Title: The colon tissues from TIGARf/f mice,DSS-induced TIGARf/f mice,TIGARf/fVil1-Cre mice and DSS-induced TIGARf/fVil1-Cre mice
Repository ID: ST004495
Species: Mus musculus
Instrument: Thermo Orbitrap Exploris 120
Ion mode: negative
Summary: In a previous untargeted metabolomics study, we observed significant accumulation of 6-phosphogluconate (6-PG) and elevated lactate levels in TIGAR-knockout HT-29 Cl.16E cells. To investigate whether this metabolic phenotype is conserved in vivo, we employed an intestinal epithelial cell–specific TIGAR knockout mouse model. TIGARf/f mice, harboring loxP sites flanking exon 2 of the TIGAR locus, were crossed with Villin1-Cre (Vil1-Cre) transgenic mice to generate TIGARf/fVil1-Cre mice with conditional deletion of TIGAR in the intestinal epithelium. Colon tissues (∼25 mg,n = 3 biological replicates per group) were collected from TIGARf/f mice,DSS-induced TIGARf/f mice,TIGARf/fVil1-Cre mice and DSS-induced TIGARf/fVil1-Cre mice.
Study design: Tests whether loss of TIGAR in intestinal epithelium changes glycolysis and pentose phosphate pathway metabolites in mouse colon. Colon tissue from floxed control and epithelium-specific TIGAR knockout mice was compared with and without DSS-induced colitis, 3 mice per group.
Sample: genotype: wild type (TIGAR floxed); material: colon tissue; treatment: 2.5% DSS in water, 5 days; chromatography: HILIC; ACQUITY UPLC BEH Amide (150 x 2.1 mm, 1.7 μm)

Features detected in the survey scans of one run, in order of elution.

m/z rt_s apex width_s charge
114.0561 227 2.0e5 4 -
795.4331 227 1.6e5 3 1
508.3403 227 1.5e5 2 -
626.3456 227 1.4e5 3 1
82.3890 227 8.9e5 2 -
757.4223 227 2.7e5 3 1
203.0872 227 2.5e5 3 -
82.5005 227 1.8e5 3 -
79.6088 227 1.8e5 3 -
585.3531 227 1.8e5 3 1
664.3808 227 1.4e5 3 -
565.3622 227 3.3e5 3 1
538.3513 227 3.6e5 3 1
199.1704 227 1.3e5 3 -
813.5348 228 2.2e5 2 1
558.3334 228 1.6e5 3 -
580.3620 228 5.2e5 3 1
119.9470 228 4.4e5 4 -
220.0088 228 4.1e5 2 -
293.0516 228 1.9e5 2 -
192.9898 228 1.7e5 2 -
217.0341 228 1.7e5 2 -
293.0205 228 1.4e5 2 -
92.9280 228 1.4e5 3 -
232.9993 228 1.3e5 2 -
207.9533 229 2.8e5 3 -
121.9441 229 1.7e5 3 -
92.0254 229 1.6e5 3 -
136.8917 229 2.1e5 3 -
211.0360 229 1.9e5 10 -
610.4088 229 2.3e5 3 1
101.0244 229 1.3e5 4 -
578.3463 230 1.2e6 3 1
174.8288 230 9.7e5 3 -
197.8522 230 5.6e5 2 1
195.8552 230 4.1e5 2 -
176.8260 230 3.0e5 3 -
144.8664 230 1.8e5 2 -
201.8479 230 1.3e5 2 -
557.3208 230 3.1e5 2 -
530.3017 230 2.5e5 2 1
636.3492 230 2.1e5 3 1
192.8563 230 1.5e5 2 -
537.3309 230 5.3e5 3 1
596.3934 230 3.1e5 3 1
608.3934 230 2.4e5 3 -
626.3462 231 1.2e6 2 1
112.9856 231 5.2e5 5 -
82.2776 231 5.1e5 2 -
480.3091 231 3.1e5 3 1
802.4834 231 1.5e5 3 -
606.3780 231 2.1e5 2 1
120.0316 231 3.7e5 3 -
466.0905 231 2.0e5 2 2
640.3360 231 1.8e5 2 1
740.3698 232 2.9e5 3 1
667.3558 232 1.4e5 3 1
680.3547 232 1.3e5 2 1
508.3404 232 1.1e6 3 1
585.3523 232 1.0e6 3 1
558.3334 232 9.0e5 3 1
664.3806 232 8.7e5 3 1
112.9856 232 5.8e5 1 -
746.3842 232 1.4e5 3 1
506.3253 232 1.7e5 3 1
583.3361 232 1.6e5 2 1
563.3467 233 2.9e5 3 1
662.3647 233 1.4e5 2 -
556.3183 233 1.4e5 2 -
245.8948 233 6.8e5 2 -
209.9491 233 5.6e5 1 -
216.8804 233 4.2e5 2 -
165.8374 233 3.3e5 2 -
171.8308 233 3.3e5 5 -
163.8403 233 3.1e5 2 -
190.8592 233 2.5e5 2 -
218.8765 233 2.3e5 2 -
144.8664 233 2.0e5 2 -
189.8616 233 2.0e5 2 -
192.8563 233 1.6e5 2 -
191.8580 233 1.4e5 2 -
146.8635 233 1.4e5 2 -
568.3620 233 1.1e6 3 1
268.9198 233 1.8e5 2 -
581.3210 234 3.1e5 3 -
464.3145 234 6.7e5 2 1
131.0714 234 3.6e5 2 -
660.3488 234 2.6e5 2 1
561.3310 234 7.5e5 2 1
112.9856 234 5.8e5 2 -
504.3091 234 4.2e5 2 1
425.1228 234 2.9e5 3 -
99.0087 234 2.2e5 2 -
171.9864 234 1.7e5 3 -
582.3421 234 1.5e5 2 -
129.0194 235 7.6e5 3 1
238.9482 235 3.0e5 3 -
213.0172 235 2.2e5 10 -
123.9021 235 2.0e5 28 -
470.3230 235 1.8e5 3 -
462.2987 235 1.1e6 2 1
540.3305 235 8.2e5 3 1
112.9856 235 5.9e5 8 -
712.3354 235 4.5e5 3 1
191.0197 235 3.6e5 3 -
1049.6792 235 3.6e5 2 -
566.3832 235 3.5e5 3 1
498.3547 235 3.4e5 3 1
211.9292 235 2.7e5 3 -
612.3052 235 2.4e5 3 1
652.3240 235 2.3e5 2 1
718.3526 235 1.9e5 3 1
756.4864 235 1.5e5 3 1
140.9864 235 1.4e5 3 -
120.0316 235 3.8e5 4 -
116.9286 235 3.2e5 4 -
639.3252 235 2.0e5 3 1
442.2916 235 1.3e5 3 -
524.2779 236 2.6e5 2 1
513.3112 236 4.6e5 2 1
552.3305 236 4.7e5 2 1
169.8341 236 8.3e5 32 -
500.2781 236 4.6e5 3 1
245.8948 237 1.2e6 13 -
167.8368 237 6.5e5 32 -
218.8765 237 3.3e5 14 -
460.2830 237 2.5e5 2 1
247.8923 237 1.6e5 6 -
191.8581 237 1.6e5 16 -
540.3670 237 7.8e5 2 1
216.8804 237 5.5e5 16 -
189.8616 237 2.1e5 17 -
166.0180 237 1.8e5 3 -
478.2938 237 2.0e5 3 1
217.8782 238 3.4e5 16 -
244.8971 238 2.9e5 14 -
214.7832 238 2.6e5 16 -
198.9036 238 1.9e5 12 -
173.8821 238 1.4e5 16 -
209.0456 238 3.1e5 2 1
526.3151 239 4.4e5 2 1
225.9267 239 4.3e5 22 -
528.3093 240 5.6e5 2 1
452.2780 240 3.1e5 2 1
171.8852 240 4.3e5 16 -
526.2928 240 1.5e5 3 1
120.0316 240 3.5e5 2 -
885.5491 241 7.0e5 2 1
116.9286 241 2.9e5 3 -
883.5337 241 2.8e5 2 1
370.0688 242 3.2e5 2 2
741.1460 242 1.9e5 3 1
502.2923 242 1.7e5 3 1
120.0316 242 3.6e5 3 -
857.5182 242 3.2e5 2 1
112.9860 242 3.8e5 2 -
119.9470 243 3.4e5 2 -
216.7806 243 2.1e5 17 -
859.5319 243 1.5e5 3 1
476.2781 244 6.6e5 2 1
464.3144 244 1.4e5 2 1
598.3727 244 1.6e5 2 1
120.0316 246 3.4e5 6 -
172.0979 246 1.4e5 3 -
157.0619 246 1.3e5 6 -
966.6594 247 3.9e5 2 1
438.2986 247 1.7e5 2 1
219.8753 247 1.4e5 15 -
369.2277 247 7.7e5 2 1
939.6416 247 6.6e5 2 1
963.6860 247 5.2e5 2 1
199.8499 247 7.7e5 35 -
201.8478 247 3.2e5 35 -
116.9286 247 2.7e5 5 -
195.8552 248 1.0e6 35 -
117.0558 248 2.0e5 2 -
570.3416 248 1.7e5 2 1
119.9470 249 3.8e5 3 -
71.0138 249 3.4e5 1 -
71.0139 250 3.4e5 2 -
119.9470 250 4.1e5 1 -
167.0462 251 4.4e5 3 1
407.2798 252 1.8e5 3 1
121.9441 252 1.6e5 13 -
114.0308 252 1.5e5 1 -
383.0940 253 1.4e5 4 -
119.9470 253 5.2e5 3 -
97.0043 253 1.8e5 2 -
214.9955 253 1.3e5 3 -
87.0088 253 6.8e5 6 -
114.0309 253 2.3e5 1 -
242.0144 253 1.5e5 2 -
116.9286 253 2.9e5 5 -
89.0244 253 2.9e5 9 -
213.0172 254 2.2e5 5 -
120.0316 254 3.3e5 7 -
195.9335 255 1.4e5 36 -
99.0088 255 1.7e5 7 -
119.9470 255 4.3e5 3 -
186.1135 256 1.5e5 2 -
